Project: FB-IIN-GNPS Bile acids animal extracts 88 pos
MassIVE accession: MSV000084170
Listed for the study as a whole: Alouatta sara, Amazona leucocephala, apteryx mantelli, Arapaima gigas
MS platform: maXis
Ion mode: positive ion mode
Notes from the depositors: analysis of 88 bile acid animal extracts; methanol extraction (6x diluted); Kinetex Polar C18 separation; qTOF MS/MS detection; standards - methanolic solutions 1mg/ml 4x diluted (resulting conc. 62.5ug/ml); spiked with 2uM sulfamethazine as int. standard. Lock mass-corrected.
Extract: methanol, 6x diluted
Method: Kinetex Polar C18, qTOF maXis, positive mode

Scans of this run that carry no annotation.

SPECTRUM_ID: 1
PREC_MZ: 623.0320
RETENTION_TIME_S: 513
# ProductMz | Abund
540.0060 | 100
623.0320 | 96
477.9896 | 40
558.0176 | 34
393.9711 | 22
475.9942 | 22
455.9886 | 21
415.9723 | 14
541.0104 | 13
413.9763 | 11
331.9537 | 10
351.9601 | 9
457.9824 | 7
289.9449 | 6
353.9554 | 6
290.9283 | 5
329.9576 | 5
478.9877 | 5
333.9500 | 4
287.9492 | 4
559.0228 | 4
291.9374 | 4
411.9809 | 4
373.9667 | 4

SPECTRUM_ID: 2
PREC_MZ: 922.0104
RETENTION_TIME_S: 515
# ProductMz | Abund
922.0105 | 100
471.2363 | 14
415.1755 | 13
527.3038 | 8
472.2397 | 5
416.1790 | 5
677.9722 | 4
581.2405 | 4
528.3052 | 3
619.2973 | 3
564.2320 | 3
563.2382 | 3
509.3362 | 2
731.4163 | 2
620.2961 | 2
582.2527 | 2
640.4308 | 2
566.9595 | 1
355.0697 | 1
163.1038 | 1
529.3134 | 1
164.1130 | 1
441.3008 | 1
790.0022 | 1
435.2465 | 1
473.2669 | 1
584.3622 | 1
676.3515 | 1

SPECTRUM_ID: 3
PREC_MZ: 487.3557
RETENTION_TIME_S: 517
# ProductMz | Abund
277.1209 | 100
319.1670 | 22
278.1253 | 16
487.3607 | 8
485.3778 | 8
259.1119 | 6
184.0940 | 6
188.0809 | 3

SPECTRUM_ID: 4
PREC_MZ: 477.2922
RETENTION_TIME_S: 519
# ProductMz | Abund
253.0426 | 100
309.1082 | 44
365.1711 | 14
250.2538 | 14
254.0439 | 11
147.1162 | 9
366.1738 | 9
310.1096 | 9
236.2412 | 7
251.0512 | 7
222.2231 | 7
383.1785 | 6
177.0157 | 6
271.0452 | 5
310.3212 | 4
327.1171 | 4
133.1106 | 3
475.3219 | 3
243.0975 | 3

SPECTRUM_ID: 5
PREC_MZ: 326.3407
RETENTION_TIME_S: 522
# ProductMz | Abund
326.3408 | 100
285.3369 | 7
247.2456 | 6
245.9176 | 6
107.0863 | 5
202.0929 | 5
109.1010 | 4
284.3302 | 4
172.1182 | 4

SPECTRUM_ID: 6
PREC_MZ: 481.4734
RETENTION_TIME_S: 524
# ProductMz | Abund
226.2177 | 100
282.2805 | 82
243.2395 | 22
283.2814 | 21
281.2932 | 20
225.2311 | 19
227.2243 | 18
299.3033 | 17
310.3126 | 7
198.1885 | 6
254.2437 | 6
300.3188 | 5
275.0357 | 4

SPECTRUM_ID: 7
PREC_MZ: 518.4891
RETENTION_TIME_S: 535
# ProductMz | Abund
236.2381 | 100
264.2697 | 40
237.2419 | 23
254.2466 | 17
224.2358 | 13
282.2775 | 11
252.2684 | 8
265.2700 | 6
238.2451 | 4
109.1016 | 3

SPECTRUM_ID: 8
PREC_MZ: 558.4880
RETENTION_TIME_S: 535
# ProductMz | Abund
558.4855 | 100
282.2859 | 5
280.2746 | 5
272.2656 | 3
302.2429 | 3
173.0907 | 2
327.2039 | 2
357.1467 | 2

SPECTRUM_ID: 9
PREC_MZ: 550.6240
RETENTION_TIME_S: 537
# ProductMz | Abund
550.6263 | 100
298.3499 | 11
494.0049 | 7
282.2751 | 6
211.2062 | 6
381.2936 | 4
109.1028 | 4
299.0742 | 4
313.2800 | 4
175.1436 | 4
548.0508 | 4
97.0665 | 4

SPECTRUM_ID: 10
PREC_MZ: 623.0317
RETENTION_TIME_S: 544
# ProductMz | Abund
540.0059 | 100
623.0315 | 86
477.9889 | 38
558.0168 | 34
393.9702 | 22
475.9941 | 21
455.9879 | 20
413.9767 | 17
415.9720 | 14
331.9529 | 12
541.0091 | 11
351.9598 | 9
289.9434 | 7
457.9808 | 6
287.9467 | 5
559.0193 | 5
353.9562 | 5
395.9655 | 4
269.9372 | 4
373.9638 | 4
478.9862 | 4
291.9393 | 3
391.9751 | 3

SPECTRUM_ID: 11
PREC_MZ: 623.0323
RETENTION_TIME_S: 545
# ProductMz | Abund
540.0065 | 100
623.0318 | 99
477.9891 | 38
558.0153 | 35
475.9929 | 22
393.9701 | 21
455.9873 | 19
413.9774 | 17
415.9732 | 15
541.0085 | 13
331.9541 | 12
351.9588 | 9
289.9433 | 8
457.9843 | 6
287.9457 | 5
373.9646 | 5
353.9586 | 5
478.9864 | 5
395.9675 | 5
333.9516 | 5
291.9403 | 4
290.9261 | 4
269.9384 | 4
329.9593 | 4
559.0204 | 4

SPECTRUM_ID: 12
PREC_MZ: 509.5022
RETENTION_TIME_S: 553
# ProductMz | Abund
282.2780 | 100
254.2464 | 84
310.3098 | 36
226.2155 | 31
281.2962 | 17
255.2524 | 16
253.2656 | 14
283.2821 | 14
271.2732 | 14
225.2312 | 10
299.3071 | 9
311.3136 | 7
227.2192 | 5
469.3793 | 5
256.2600 | 4
327.3435 | 4

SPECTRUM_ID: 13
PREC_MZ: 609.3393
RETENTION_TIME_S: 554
# ProductMz | Abund
609.3387 | 100
310.3094 | 41
495.2617 | 32
324.2965 | 18
311.3152 | 15
309.3238 | 13
439.2009 | 12
327.3325 | 10
308.3002 | 8
383.1436 | 8
280.2599 | 7
283.2630 | 6
496.2751 | 6
341.3282 | 6
176.0707 | 6
607.3938 | 5
325.3207 | 5
356.0721 | 5
323.3129 | 4
439.3269 | 4

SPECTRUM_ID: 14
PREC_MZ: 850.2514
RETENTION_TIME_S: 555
# ProductMz | Abund
355.0684 | 100
299.0599 | 66
359.0271 | 63
356.0709 | 32
285.0091 | 29
357.0679 | 23
429.0862 | 23
371.0969 | 21
223.0618 | 21
300.0577 | 20
225.0405 | 16
360.0276 | 16
239.0965 | 15
373.0822 | 15
445.1198 | 13
224.0654 | 12
430.0884 | 11
808.0014 | 11
281.0500 | 10
372.0987 | 10
374.0804 | 9
167.0547 | 8
301.0631 | 8
341.0168 | 8
358.0553 | 8
446.1219 | 6
168.0536 | 6
303.0198 | 5

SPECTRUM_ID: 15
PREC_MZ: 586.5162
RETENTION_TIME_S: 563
# ProductMz | Abund
586.5125 | 100
558.0192 | 33
177.1285 | 18
559.0149 | 11
282.2778 | 8
272.9374 | 7
583.4679 | 6
299.1680 | 6
209.1141 | 6
584.4828 | 6
109.1046 | 5
527.4802 | 5
263.1613 | 5
393.9770 | 5

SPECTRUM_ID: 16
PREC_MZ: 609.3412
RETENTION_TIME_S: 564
# ProductMz | Abund
609.3405 | 100
310.3090 | 14
341.3171 | 14
324.2846 | 7
171.0156 | 6
324.3149 | 6
163.0966 | 6
109.0990 | 6
309.2957 | 6
606.4300 | 5
149.1331 | 5

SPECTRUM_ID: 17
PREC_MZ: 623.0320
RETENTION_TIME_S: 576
# ProductMz | Abund
623.0328 | 100
540.0064 | 100
477.9894 | 37
558.0175 | 31
475.9938 | 22
393.9699 | 20
455.9886 | 18
413.9772 | 14
415.9726 | 13
541.0085 | 12
331.9544 | 11
351.9597 | 8
289.9445 | 5
457.9846 | 5
395.9634 | 4
287.9479 | 4
290.9255 | 4
269.9374 | 4
353.9562 | 4
311.9470 | 4
478.9888 | 4

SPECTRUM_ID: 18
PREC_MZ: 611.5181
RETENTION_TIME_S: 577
# ProductMz | Abund
611.5194 | 100
609.3472 | 16
609.5139 | 7
161.0624 | 5
281.0966 | 5
310.3315 | 5
285.0278 | 5
353.2420 | 5
126.0544 | 5

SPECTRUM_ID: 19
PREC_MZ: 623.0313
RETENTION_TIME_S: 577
# ProductMz | Abund
623.0327 | 100
540.0064 | 94
477.9893 | 39
558.0161 | 36
475.9936 | 22
393.9699 | 21
455.9881 | 18
413.9759 | 17
415.9733 | 14
331.9530 | 12
541.0088 | 11
351.9613 | 8
395.9673 | 6
289.9439 | 6
457.9825 | 6
353.9558 | 6
290.9281 | 5
291.9399 | 5
333.9503 | 5
287.9476 | 4
269.9365 | 4
478.9836 | 4
373.9648 | 4
204.9740 | 4

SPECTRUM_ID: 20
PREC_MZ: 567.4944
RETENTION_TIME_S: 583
# ProductMz | Abund
567.4955 | 100
310.3117 | 53
282.2808 | 49
299.3057 | 21
283.2808 | 14
311.3147 | 14
327.3396 | 13
309.3258 | 9
281.2934 | 7
264.2742 | 7
300.3052 | 5
284.2931 | 5
385.2877 | 5
310.3520 | 4
328.3368 | 4
109.1030 | 3
227.1803 | 3
258.0701 | 3

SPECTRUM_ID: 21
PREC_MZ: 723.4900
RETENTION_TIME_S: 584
# ProductMz | Abund
551.3283 | 100
495.2660 | 90
607.3903 | 84
685.4350 | 67
663.4516 | 43
552.3317 | 36
608.3956 | 35
496.2685 | 28
664.4579 | 20
439.2031 | 15
686.4382 | 14
553.3320 | 7
609.3985 | 7
440.2063 | 4
497.2732 | 4
665.4594 | 4

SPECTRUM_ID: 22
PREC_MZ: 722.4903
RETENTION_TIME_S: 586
# ProductMz | Abund
551.3278 | 100
495.2650 | 91
607.3906 | 82
663.4517 | 43
552.3316 | 36
608.3942 | 33
496.2697 | 27
685.4350 | 27
664.4562 | 20
439.2027 | 18
609.3982 | 7
553.3348 | 6
665.4584 | 5
497.2723 | 4
440.2067 | 4

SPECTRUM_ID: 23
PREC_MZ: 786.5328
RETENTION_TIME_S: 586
# ProductMz | Abund
124.0865 | 100
551.3292 | 50
607.3911 | 45
495.2669 | 39
663.4536 | 27
608.3954 | 21
552.3304 | 17
496.2699 | 12
125.0830 | 12
664.4556 | 10
184.0726 | 8
439.2023 | 4
609.3965 | 4
497.2698 | 4
553.3346 | 3

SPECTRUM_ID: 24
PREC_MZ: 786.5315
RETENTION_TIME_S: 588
# ProductMz | Abund
124.0868 | 100
551.3289 | 37
495.2649 | 34
607.3900 | 28
184.0749 | 25
125.0841 | 22
496.2740 | 16
663.4571 | 14
552.3298 | 13
608.3895 | 12
664.4584 | 9
439.2021 | 6
440.1999 | 5
553.3264 | 4
559.5200 | 3

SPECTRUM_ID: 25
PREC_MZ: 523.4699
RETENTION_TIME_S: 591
# ProductMz | Abund
523.4691 | 100
283.2599 | 5
125.0941 | 4
377.2787 | 3
293.1227 | 3

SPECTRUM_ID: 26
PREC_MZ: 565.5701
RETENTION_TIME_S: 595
# ProductMz | Abund
310.3099 | 100
282.2777 | 86
264.2708 | 23
299.3022 | 22
311.3118 | 18
327.3328 | 11
309.3324 | 11
283.2808 | 10
563.3854 | 7
115.9633 | 7
308.2973 | 7
265.2735 | 5
236.2416 | 5
295.2824 | 5
565.5763 | 5
307.3119 | 5
285.9684 | 5
506.3060 | 4
300.3068 | 4
181.0538 | 4
350.9761 | 4
191.9728 | 4

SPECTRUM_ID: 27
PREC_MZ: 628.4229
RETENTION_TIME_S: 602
# ProductMz | Abund
572.3718 | 100
574.3660 | 81
573.3712 | 47
530.3301 | 45
587.4041 | 35
588.4003 | 35
529.3107 | 33
543.3337 | 30
311.0813 | 28
585.3859 | 25
571.3681 | 21
575.3835 | 19
531.3180 | 19
532.3199 | 19
317.1160 | 19
265.0700 | 18
605.4120 | 18
277.0701 | 17
589.3971 | 15
490.2768 | 13
375.1452 | 13
249.0811 | 12
251.0606 | 12
625.5349 | 12
491.2743 | 12
249.0466 | 12
295.0432 | 12
336.1300 | 12

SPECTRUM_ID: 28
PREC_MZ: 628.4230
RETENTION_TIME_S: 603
# ProductMz | Abund
572.3734 | 100
530.3206 | 40
588.4023 | 33
573.3684 | 28
574.3655 | 28
529.3238 | 21
585.3793 | 19
277.0743 | 19
311.0779 | 19
605.4012 | 19
532.3235 | 16
543.3281 | 14
587.3903 | 13
571.3713 | 13
339.1000 | 12
353.1212 | 11
575.3815 | 11
313.0754 | 11
322.0858 | 10
251.0618 | 10
249.0763 | 10
606.4146 | 9
267.0883 | 9
531.3350 | 9
295.0495 | 9
625.5398 | 9
590.4123 | 9
488.2870 | 9

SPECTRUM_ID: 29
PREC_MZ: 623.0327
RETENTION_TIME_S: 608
# ProductMz | Abund
540.0063 | 100
623.0334 | 79
477.9886 | 36
558.0161 | 36
475.9929 | 24
393.9697 | 23
455.9881 | 21
415.9713 | 13
413.9763 | 13
331.9550 | 13
351.9603 | 10
541.0073 | 9
457.9838 | 6
289.9406 | 6
333.9470 | 5
395.9666 | 5
269.9362 | 5
353.9537 | 5
478.9873 | 4
602.0211 | 4
245.9374 | 4
411.9800 | 4
559.0211 | 4
352.9465 | 4
373.9621 | 4
329.9557 | 4
287.9475 | 4
274.9329 | 4

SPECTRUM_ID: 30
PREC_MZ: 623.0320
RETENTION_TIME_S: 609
# ProductMz | Abund
540.0068 | 100
623.0328 | 94
477.9883 | 38
558.0166 | 33
475.9958 | 23
393.9711 | 18
455.9875 | 17
415.9715 | 16
413.9772 | 15
541.0107 | 12
331.9539 | 10
289.9442 | 8
351.9608 | 7
457.9857 | 7
333.9493 | 7
287.9498 | 6
329.9578 | 5
269.9399 | 5
559.0159 | 5
349.9670 | 4
478.9882 | 4
291.9403 | 4
309.9503 | 4
395.9677 | 4
353.9577 | 4
290.9265 | 4

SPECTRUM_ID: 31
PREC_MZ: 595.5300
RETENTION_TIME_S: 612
# ProductMz | Abund
595.5289 | 100
310.3059 | 32
593.5079 | 9
263.0884 | 6
351.1735 | 6
309.3339 | 5
593.3813 | 5
311.3189 | 5
253.0722 | 5

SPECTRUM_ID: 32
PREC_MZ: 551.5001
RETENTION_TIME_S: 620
# ProductMz | Abund
551.5025 | 100
282.2763 | 8
135.9726 | 7
313.2915 | 6
296.3014 | 5
165.0866 | 5
181.0458 | 4
197.0754 | 4
231.0228 | 4
210.1517 | 4
117.9600 | 4
115.9647 | 4
296.2618 | 4
119.0176 | 4
163.0927 | 4
327.1401 | 4
397.2379 | 4

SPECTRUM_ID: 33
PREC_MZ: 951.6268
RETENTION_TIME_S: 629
# ProductMz | Abund
951.6239 | 100
317.1494 | 11
374.2198 | 11
373.2139 | 8
375.2272 | 6
429.2797 | 6
290.1236 | 6
656.9661 | 5

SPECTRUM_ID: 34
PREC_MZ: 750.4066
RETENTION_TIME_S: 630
# ProductMz | Abund
709.3795 | 100
711.3790 | 56
710.3878 | 51
712.3812 | 14

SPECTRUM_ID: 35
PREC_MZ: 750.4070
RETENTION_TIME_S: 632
# ProductMz | Abund
709.3798 | 100
711.3812 | 55
710.3831 | 45
712.3843 | 17
693.3522 | 3

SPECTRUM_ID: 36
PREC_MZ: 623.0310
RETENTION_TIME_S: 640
# ProductMz | Abund
623.0334 | 100
540.0067 | 92
477.9860 | 34
558.0179 | 32
455.9901 | 29
475.9937 | 28
393.9707 | 22
413.9775 | 19
415.9696 | 17
351.9623 | 13
541.0116 | 13
331.9528 | 12
353.9552 | 8
289.9418 | 8
269.9353 | 7
621.4229 | 6
395.9685 | 6
457.9850 | 6
290.9307 | 6
329.9588 | 5
125.9931 | 5
478.9935 | 5
309.9497 | 5
349.9678 | 5
373.9576 | 5
248.9107 | 5
559.0135 | 4
371.9635 | 4

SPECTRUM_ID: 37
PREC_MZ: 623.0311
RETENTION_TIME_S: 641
# ProductMz | Abund
540.0056 | 100
623.0334 | 96
477.9890 | 39
558.0215 | 34
475.9924 | 29
393.9720 | 29
455.9883 | 22
413.9785 | 19
415.9708 | 18
541.0098 | 11
331.9519 | 9
289.9473 | 9
274.9385 | 7
291.9420 | 7
290.9279 | 6
354.9385 | 6
395.9676 | 6
457.9907 | 6
559.0145 | 6
621.4144 | 6
353.9573 | 6
371.9641 | 6
478.9927 | 5
351.9718 | 5
288.9415 | 5
333.9498 | 5
311.9503 | 4
287.9499 | 4

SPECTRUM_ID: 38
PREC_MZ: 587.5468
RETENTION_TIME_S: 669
# ProductMz | Abund
587.5519 | 100
142.0129 | 4
133.9757 | 4

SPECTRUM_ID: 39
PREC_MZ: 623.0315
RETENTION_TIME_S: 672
# ProductMz | Abund
540.0063 | 100
623.0320 | 88
477.9973 | 32
393.9716 | 25
558.0250 | 23
475.9883 | 20
455.9855 | 19
415.9714 | 16
413.9820 | 13
541.0068 | 11
353.9543 | 10
457.9773 | 8
309.9520 | 8
351.9607 | 7
245.9378 | 7
247.9348 | 7
373.9591 | 7
331.9506 | 6
411.9799 | 6
559.0203 | 6
292.9218 | 5
478.9886 | 5
329.9557 | 5
248.9933 | 5
311.9532 | 4
352.9370 | 4
476.9988 | 4
291.9384 | 4

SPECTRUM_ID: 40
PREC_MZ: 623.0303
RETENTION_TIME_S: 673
# ProductMz | Abund
540.0041 | 100
623.0327 | 77
477.9832 | 35
393.9719 | 33
476.0000 | 28
558.0222 | 26
541.0131 | 19
413.9754 | 19
455.9875 | 16
331.9513 | 14
415.9709 | 14
351.9602 | 14
291.9402 | 9
373.9678 | 9
289.9426 | 9
270.9800 | 7
456.9850 | 7
353.9639 | 7
395.9644 | 7
290.9248 | 7
125.9900 | 7
287.9433 | 7
168.0018 | 7
310.9988 | 6
457.9862 | 6
620.4407 | 5
268.9893 | 5
270.0015 | 5

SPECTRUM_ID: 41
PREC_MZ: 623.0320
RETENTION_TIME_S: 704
# ProductMz | Abund
540.0057 | 100
623.0325 | 87
477.9890 | 67
393.9714 | 42
558.0128 | 40
289.9410 | 20
331.9526 | 20
621.4117 | 16
291.9406 | 16
415.9718 | 16
455.9883 | 15
475.9948 | 14
457.9853 | 14
541.0161 | 14
309.9530 | 11
395.9675 | 11
413.9815 | 10
290.9224 | 9
287.9455 | 9
353.9559 | 8
411.9782 | 8
246.9870 | 7
203.9561 | 7
456.9851 | 6
476.9914 | 6
351.9605 | 6
496.0083 | 6
329.9638 | 6

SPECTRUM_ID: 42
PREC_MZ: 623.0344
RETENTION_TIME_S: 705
# ProductMz | Abund
540.0071 | 100
623.0334 | 88
558.0181 | 32
455.9870 | 31
477.9924 | 23
475.9964 | 20
393.9711 | 15
415.9760 | 15
290.9270 | 15
413.9813 | 14
331.9523 | 11
478.9921 | 10
349.9601 | 9
476.9894 | 8
351.9641 | 7
391.9735 | 7
457.9919 | 7
291.9341 | 7
267.9451 | 7
373.9574 | 7
541.0012 | 6
353.9585 | 6
227.9902 | 5
274.9236 | 5
269.9388 | 5
411.9810 | 5
248.9726 | 4
620.4413 | 4

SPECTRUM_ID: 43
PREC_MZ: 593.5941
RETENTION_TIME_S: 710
# ProductMz | Abund
310.3105 | 100
311.3122 | 38
327.3358 | 21
309.3276 | 20
289.1490 | 5
328.3331 | 5
593.5943 | 4
525.1775 | 4

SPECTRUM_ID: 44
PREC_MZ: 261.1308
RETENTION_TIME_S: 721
# ProductMz | Abund
261.1321 | 100
147.0845 | 10
203.0672 | 5
259.1515 | 5
194.1256 | 4

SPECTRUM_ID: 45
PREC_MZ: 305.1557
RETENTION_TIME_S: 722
# ProductMz | Abund
305.1576 | 100
212.2387 | 7
303.1436 | 7
181.1246 | 5
153.0297 | 4

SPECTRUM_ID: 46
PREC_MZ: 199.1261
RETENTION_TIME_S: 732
# ProductMz | Abund
181.1158 | 100
156.1735 | 17
148.9767 | 17
169.0789 | 16
153.0485 | 14
182.1144 | 8
150.9702 | 7
178.0108 | 6
96.9421 | 6
154.0625 | 6
97.0716 | 6
169.0402 | 6
155.9743 | 5
99.9967 | 4
154.0478 | 4
114.0704 | 4
132.0495 | 4
173.0253 | 4
158.0870 | 4

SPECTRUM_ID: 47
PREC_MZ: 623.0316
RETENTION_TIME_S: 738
# ProductMz | Abund
540.0049 | 100
623.0325 | 91
477.9883 | 33
558.0167 | 29
455.9883 | 20
475.9946 | 19
393.9706 | 17
413.9761 | 14
331.9513 | 13
541.0073 | 12
415.9692 | 12
351.9597 | 9
457.9839 | 6
289.9438 | 6
269.9365 | 5
290.9274 | 4
478.9928 | 4
395.9680 | 4
287.9483 | 4
411.9800 | 4
311.9451 | 4
274.9278 | 3

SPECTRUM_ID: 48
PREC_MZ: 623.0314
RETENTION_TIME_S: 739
# ProductMz | Abund
540.0058 | 100
623.0323 | 100
477.9878 | 37
558.0176 | 33
475.9928 | 23
393.9706 | 22
455.9894 | 20
415.9715 | 17
541.0081 | 17
413.9772 | 17
331.9529 | 12
351.9598 | 10
457.9837 | 7
289.9419 | 6
290.9261 | 6
353.9524 | 6
395.9629 | 6
373.9650 | 5
478.9871 | 5
287.9512 | 5
559.0208 | 4
291.9398 | 4
333.9510 | 4
414.9689 | 4
269.9382 | 4
329.9546 | 4
125.9917 | 4

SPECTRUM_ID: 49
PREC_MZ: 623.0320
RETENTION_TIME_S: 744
# ProductMz | Abund
540.0059 | 100
623.0312 | 94
477.9890 | 40
558.0167 | 36
475.9923 | 26
393.9707 | 22
455.9860 | 20
415.9727 | 15
413.9764 | 15
541.0093 | 12
351.9599 | 9
289.9439 | 8
331.9554 | 8
457.9804 | 6
287.9466 | 6
353.9586 | 5
559.0193 | 5
478.9865 | 5
373.9647 | 5
329.9583 | 5
291.9393 | 4
269.9363 | 4
391.9741 | 4
333.9482 | 4
395.9694 | 4

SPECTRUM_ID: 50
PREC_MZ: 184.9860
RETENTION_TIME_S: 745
# ProductMz | Abund
116.9725 | 100
131.9745 | 41
118.9668 | 38
97.9696 | 36
117.9812 | 25
113.9639 | 24
98.9602 | 11
136.9518 | 7
102.9572 | 7
128.9647 | 6
141.9617 | 6
119.9742 | 6
132.9668 | 5
118.9442 | 5
99.9683 | 5
159.9663 | 5
148.9658 | 5
126.9677 | 4
149.9828 | 3

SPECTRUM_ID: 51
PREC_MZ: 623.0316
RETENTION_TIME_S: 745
# ProductMz | Abund
540.0057 | 100
623.0319 | 96
477.9888 | 40
558.0158 | 33
393.9703 | 23
475.9934 | 22
455.9870 | 18
413.9763 | 15
415.9729 | 13
331.9535 | 11
541.0076 | 11
351.9591 | 7
289.9430 | 5
457.9823 | 5
287.9486 | 5
559.0200 | 4
333.9478 | 4
478.9888 | 4
